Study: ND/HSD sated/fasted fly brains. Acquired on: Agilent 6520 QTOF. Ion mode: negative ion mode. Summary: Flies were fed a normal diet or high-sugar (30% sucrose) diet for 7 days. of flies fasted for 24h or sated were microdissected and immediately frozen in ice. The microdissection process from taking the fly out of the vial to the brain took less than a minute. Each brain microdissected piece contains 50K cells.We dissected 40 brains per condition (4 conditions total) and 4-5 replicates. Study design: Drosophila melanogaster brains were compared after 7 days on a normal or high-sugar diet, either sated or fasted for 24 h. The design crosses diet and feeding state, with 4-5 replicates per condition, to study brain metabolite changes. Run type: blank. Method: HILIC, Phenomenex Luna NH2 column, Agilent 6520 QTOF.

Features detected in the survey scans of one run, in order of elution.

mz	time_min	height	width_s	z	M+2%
313.899	26.52	6.5e2	8	-	-
175.954	26.53	9.2e2	17	-	-
208.071	26.53	9.1e2	5	-	-
366.889	26.53	6.5e2	12	-	-
312.983	26.53	6.3e2	7	-	-
255.230	26.55	7.3e2	8	-	-
392.860	26.55	6.3e2	6	-	-
216.918	26.55	6.3e2	17	-	-
556.799	26.55	6.0e2	24	-	-
215.913	26.55	5.3e2	16	-	-
313.051	26.55	5.3e2	7	-	-
98.953	26.57	1.3e3	60	-	-
544.847	26.57	6.1e2	29	-	-
314.897	26.58	1.1e3	6	-	-
356.995	26.58	6.9e2	28	-	-
598.810	26.58	5.5e2	13	-	-
320.886	26.58	5.5e2	18	-	-
374.859	26.60	9.7e2	10	-	-
313.903	26.60	7.2e2	6	-	-
459.835	26.60	5.7e2	7	-	-
337.063	26.62	7.7e2	45	-	-
735.767	26.62	7.5e2	40	-	-
597.810	26.62	5.9e2	19	-	-
537.809	26.63	1.1e3	37	-	-
431.837	26.63	7.5e2	10	-	-
708.779	26.63	6.4e2	19	1	-
392.854	26.63	6.3e2	16	-	-
114.927	26.67	1.3e3	80	-	-
698.757	26.67	6.7e2	52	-	-
152.935	26.67	6.6e2	4	-	-
356.989	26.67	5.9e2	10	-	-
317.892	26.68	7.4e2	12	-	-
641.781	26.68	6.3e2	36	-	-
654.750	26.68	6.2e2	33	-	-
390.810	26.68	5.2e2	8	-	-
595.793	26.70	1.2e3	16	-	-
340.895	26.70	7.0e2	17	-	-
390.867	26.70	6.8e2	12	-	-
373.860	26.70	6.0e2	7	-	-
334.863	26.70	5.6e2	6	-	-
521.845	26.70	5.5e2	19	-	-
208.067	26.72	9.4e2	10	-	-
252.926	26.72	9.0e2	9	-	-
726.783	26.72	6.5e2	5	-	-
631.792	26.72	5.6e2	22	-	-
272.883	26.73	1.0e3	18	-	-
255.233	26.73	1.0e3	18	-	-
254.953	26.73	8.3e2	16	-	-
537.804	26.73	8.0e2	20	-	-
736.766	26.73	7.3e2	58	-	-
296.881	26.73	6.5e2	28	-	-
559.804	26.73	5.5e2	11	-	-
314.892	26.75	1.2e3	13	-	-
716.757	26.75	8.1e2	57	-	-
812.744	26.75	7.0e2	46	1	-
165.136	26.75	7.0e2	19	-	-
432.833	26.77	9.9e2	21	-	-
275.878	26.77	7.3e2	6	-	-
350.856	26.77	5.6e2	19	-	-
452.831	26.78	6.8e2	7	-	-
356.996	26.78	5.2e2	11	-	-
718.752	26.78	5.2e2	7	-	-
761.761	26.80	8.2e2	13	-	-
362.894	26.80	6.2e2	77	-	-
611.786	26.80	5.5e2	24	-	-
882.739	26.80	5.3e2	36	-	-
212.913	26.82	1.2e3	24	-	-
551.812	26.82	9.0e2	37	-	-
176.974	26.82	7.7e2	18	-	-
143.109	26.82	7.5e2	22	-	-
289.911	26.82	7.2e2	27	-	-
276.930	26.83	9.4e2	21	-	-
613.783	26.83	8.7e2	33	-	-
177.039	26.83	8.5e2	20	-	-
94.982	26.83	7.7e2	41	-	-
956.974	26.83	7.6e2	20	-	-
374.855	26.85	1.2e3	17	-	-
272.880	26.85	1.2e3	65	-	-
630.797	26.85	7.8e2	11	-	-
356.849	26.85	5.5e2	8	-	-
596.814	26.87	1.3e3	15	-	-
544.849	26.87	6.0e2	12	-	-
865.736	26.87	5.5e2	79	-	-
306.075	26.87	5.2e2	17	-	-
595.798	26.88	1.2e3	26	-	-
339.896	26.90	1.2e3	30	-	-
640.782	26.90	9.6e2	137	-	-
176.979	26.90	7.6e2	17	-	-
174.056	26.90	7.0e2	27	-	-
804.767	26.92	6.7e2	69	-	-
459.835	26.92	6.3e2	20	-	-
276.926	26.93	1.3e3	10	-	-
658.791	26.93	1.1e3	80	-	-
208.069	26.93	9.4e2	14	-	-
320.884	26.93	6.4e2	11	-	-
561.811	26.95	7.1e2	25	-	-
198.954	26.97	9.3e2	42	-	-
332.892	26.97	8.6e2	8	-	-
452.828	26.97	5.8e2	18	-	-
690.768	26.97	5.4e2	12	-	-
837.754	26.97	5.3e2	16	-	-
556.810	26.97	5.2e2	20	-	-
329.026	26.98	6.2e2	15	-	-
674.796	26.98	6.1e2	9	-	-
211.918	26.98	5.6e2	7	-	-
141.017	26.98	5.2e2	19	-	-
550.767	27.00	7.6e2	7	-	-
271.879	27.00	6.8e2	14	-	-
165.135	27.00	5.4e2	4	-	-
837.744	27.00	5.3e2	28	-	-
276.929	27.02	1.1e3	18	-	-
708.780	27.02	8.1e2	15	-	-
735.772	27.02	7.9e2	40	-	-
762.761	27.02	7.1e2	35	-	-
598.822	27.02	6.6e2	35	-	-
115.075	27.02	6.1e2	10	-	-
390.858	27.02	5.3e2	9	-	-
195.031	27.02	5.2e2	14	-	-
478.839	27.03	1.1e3	51	-	-
330.847	27.03	9.8e2	42	-	-
432.830	27.03	9.7e2	12	-	-
491.801	27.03	8.2e2	120	-	-
761.767	27.03	7.9e2	36	-	-
340.893	27.03	7.8e2	22	-	-
701.797	27.03	6.3e2	100	-	-
805.765	27.03	5.9e2	19	-	-
631.796	27.03	5.6e2	19	-	-
337.062	27.05	8.7e2	18	-	-
699.794	27.05	7.5e2	35	-	-
559.807	27.05	6.8e2	96	-	-
604.814	27.05	6.6e2	42	1	-
648.808	27.05	6.2e2	15	-	-
681.792	27.07	8.5e2	128	-	-
614.791	27.07	6.9e2	18	-	-
475.302	27.07	6.3e2	17	-	-
358.880	27.08	1.3e3	55	-	-
550.763	27.08	1.1e3	9	-	-
621.824	27.08	8.6e2	98	-	-
235.925	27.08	7.1e2	6	-	-
623.825	27.08	6.8e2	15	-	-
215.027	27.08	5.3e2	17	-	-
673.783	27.08	5.2e2	14	-	-
317.891	27.10	8.4e2	26	-	-
492.800	27.10	8.4e2	27	-	-
198.903	27.10	6.8e2	9	-	-
838.740	27.10	6.1e2	27	1	71
432.266	27.10	5.5e2	14	-	-
343.996	27.12	1.0e3	38	-	-
432.835	27.12	1.0e3	9	-	-
726.787	27.12	8.0e2	22	-	-
597.816	27.12	7.2e2	24	-	-
276.879	27.13	1.3e3	47	-	-
206.999	27.13	1.1e3	13	-	-
630.793	27.13	9.2e2	53	-	-
864.736	27.13	8.0e2	196	1	-
538.804	27.13	7.1e2	67	-	-
348.856	27.13	6.8e2	12	-	-
320.888	27.13	6.3e2	9	-	-
98.953	27.15	9.7e2	86	-	-
581.812	27.15	9.3e2	25	-	-
544.843	27.15	9.2e2	28	-	-
742.759	27.15	6.9e2	25	-	-
200.002	27.15	6.7e2	14	-	-
400.861	27.17	8.2e2	82	-	-
521.844	27.17	6.3e2	19	-	-
726.795	27.17	5.8e2	6	-	-
362.900	27.17	5.4e2	11	-	-
345.011	27.18	6.7e2	12	-	-
759.771	27.18	6.5e2	29	-	-
252.921	27.18	6.3e2	14	-	-
432.833	27.20	1.1e3	36	1	-
699.794	27.20	6.3e2	43	-	-
624.821	27.20	5.4e2	19	-	-
212.916	27.22	1.2e3	19	-	-
562.823	27.22	6.6e2	12	-	-
350.109	27.22	6.4e2	31	-	-
390.870	27.22	5.5e2	7	-	-
981.294	27.22	5.2e2	11	-	-
700.796	27.23	1.2e3	100	-	-
276.932	27.23	1.0e3	6	-	-
516.801	27.23	9.5e2	9	-	-
117.000	27.23	8.9e2	16	-	-
293.176	27.23	8.5e2	15	-	-
516.852	27.23	7.5e2	17	-	-
356.849	27.23	5.8e2	28	-	-
174.058	27.25	1.0e3	73	-	-
786.758	27.25	9.5e2	67	-	-
340.896	27.25	8.6e2	21	-	-
417.868	27.25	5.3e2	8	-	-
168.963	27.27	9.3e2	52	-	-
381.905	27.27	7.4e2	78	-	-
330.849	27.27	7.0e2	31	-	-
176.978	27.27	7.0e2	9	-	-
211.923	27.27	6.6e2	16	-	-
623.822	27.27	6.2e2	24	-	-
593.782	27.27	6.0e2	16	-	-
209.071	27.27	5.2e2	8	-	-
431.834	27.28	1.1e3	45	-	-
356.994	27.28	9.9e2	37	-	-
319.887	27.28	9.7e2	48	-	-
